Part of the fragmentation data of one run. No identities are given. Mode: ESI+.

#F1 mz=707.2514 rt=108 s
strong (>30%): 365.121
medium (5-30%): 366.125 644.015
weak (<5%): 645.020

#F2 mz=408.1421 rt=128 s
strong (>30%): 217.070 232.072 241.077
medium (5-30%): 144.037 166.046 175.052 204.062 235.081 269.052 320.108

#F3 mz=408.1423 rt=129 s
strong (>30%): 217.069 232.072 241.077 320.106
medium (5-30%): 144.037 166.045 175.050 195.088 204.062 235.081

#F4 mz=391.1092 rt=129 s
strong (>30%): 195.088
medium (5-30%): 138.067 163.038 196.090
weak (<5%): 389.178

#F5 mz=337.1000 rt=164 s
strong (>30%): 147.044
medium (5-30%): 119.049 148.047 163.040

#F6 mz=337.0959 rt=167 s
strong (>30%): 147.044 163.040
medium (5-30%): 119.049 148.046
weak (<5%): 181.049

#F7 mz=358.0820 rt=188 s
strong (>30%): 147.045
medium (5-30%): 119.049 143.002 189.006 239.023 257.033 343.082
weak (<5%): 161.012 170.994 289.049

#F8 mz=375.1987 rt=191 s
strong (>30%): 375.200
medium (5-30%): 179.106 373.180

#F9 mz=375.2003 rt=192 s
strong (>30%): 375.199
medium (5-30%): 179.109 373.183
weak (<5%): 163.037 197.121

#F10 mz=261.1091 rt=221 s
strong (>30%): 131.048 261.110
medium (5-30%): 103.053 132.053 202.125 217.121
weak (<5%): 201.140

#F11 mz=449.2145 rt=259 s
strong (>30%): 343.188 431.207 449.215
medium (5-30%): 167.105 344.195 353.169 371.185 389.193 413.197 432.208

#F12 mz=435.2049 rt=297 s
strong (>30%): 137.060 153.055 179.070
medium (5-30%): 131.051 138.062 147.044 154.057 163.076 193.086 217.121

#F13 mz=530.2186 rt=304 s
strong (>30%): 530.218
medium (5-30%): 137.059 394.164
weak (<5%): 138.065 215.095 256.100 352.156 376.154 380.146 395.167

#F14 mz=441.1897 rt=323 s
strong (>30%): 137.058 177.055 216.139 290.211 422.269 441.190
medium (5-30%): 192.141 336.190 381.167 423.270

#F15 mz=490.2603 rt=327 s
strong (>30%): 404.224 490.260
medium (5-30%): 137.061 195.089 405.226
weak (<5%): 167.070 193.088 268.166 269.156 421.058

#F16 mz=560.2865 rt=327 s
strong (>30%): 560.286
medium (5-30%): 136.063 137.059 164.057 284.121 412.241
weak (<5%): 138.062 179.072 195.087 558.237

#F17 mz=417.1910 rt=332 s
strong (>30%): 137.059 153.056 163.076 179.070
medium (5-30%): 131.049 138.064 147.043 185.098 193.085 217.125

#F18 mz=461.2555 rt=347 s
strong (>30%): 137.059 251.060 269.069
medium (5-30%): 143.042 233.048 272.115 285.066 313.157 440.269 458.279

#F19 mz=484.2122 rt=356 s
strong (>30%): 137.060 484.213
medium (5-30%): 138.064 169.089 210.090 348.160 349.164
weak (<5%): 330.148 346.142 482.295

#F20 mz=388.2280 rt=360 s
strong (>30%): 194.097 388.228
medium (5-30%): 137.060 195.100 222.128 236.144 250.157
weak (<5%): 223.132 237.149 264.172

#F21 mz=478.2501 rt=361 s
strong (>30%): 137.060
medium (5-30%): 138.064 163.075 177.091 217.124 341.176 342.205 343.209 476.244
weak (<5%): 131.052

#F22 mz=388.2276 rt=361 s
strong (>30%): 194.097 388.227
medium (5-30%): 137.060 195.101
weak (<5%): 208.113 222.125 236.146 250.159 251.161 252.172

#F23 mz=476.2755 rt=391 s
strong (>30%): 306.280
medium (5-30%): 137.060 307.283

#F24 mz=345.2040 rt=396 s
strong (>30%): 137.060 251.060 345.204
medium (5-30%): 122.036 138.064 196.168 233.046 252.062 269.069 270.075

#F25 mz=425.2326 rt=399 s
strong (>30%): 137.059
medium (5-30%): 130.066 138.064 148.076 151.074

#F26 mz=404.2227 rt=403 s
strong (>30%): 266.154 404.222
medium (5-30%): 137.060 169.088 210.091 224.105 254.156 267.159
weak (<5%): 238.124 389.196

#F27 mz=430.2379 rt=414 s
strong (>30%): 430.238
medium (5-30%): 222.091 280.170 302.117
weak (<5%): 137.060 194.096 208.076 303.123 330.117 415.215

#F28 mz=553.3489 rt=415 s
strong (>30%): 553.351
medium (5-30%): 317.170 453.262 454.266 535.340 536.344 551.336
weak (<5%): 137.062 550.319 551.285

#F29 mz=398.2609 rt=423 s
strong (>30%): 137.060 163.075
medium (5-30%): 131.049 138.063 177.091 261.185
weak (<5%): 145.065 164.080 262.216

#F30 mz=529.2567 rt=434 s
strong (>30%): 529.256
medium (5-30%): 137.061 263.239 281.114 309.107
weak (<5%): 149.133 245.227 282.118 337.278 527.304

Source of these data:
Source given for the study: food metagenome
MS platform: maXis
Preparation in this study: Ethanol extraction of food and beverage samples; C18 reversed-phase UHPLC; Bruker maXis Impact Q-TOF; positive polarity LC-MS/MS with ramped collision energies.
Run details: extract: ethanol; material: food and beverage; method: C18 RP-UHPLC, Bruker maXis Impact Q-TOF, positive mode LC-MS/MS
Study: Global Foodomics dataset 3500
Accession: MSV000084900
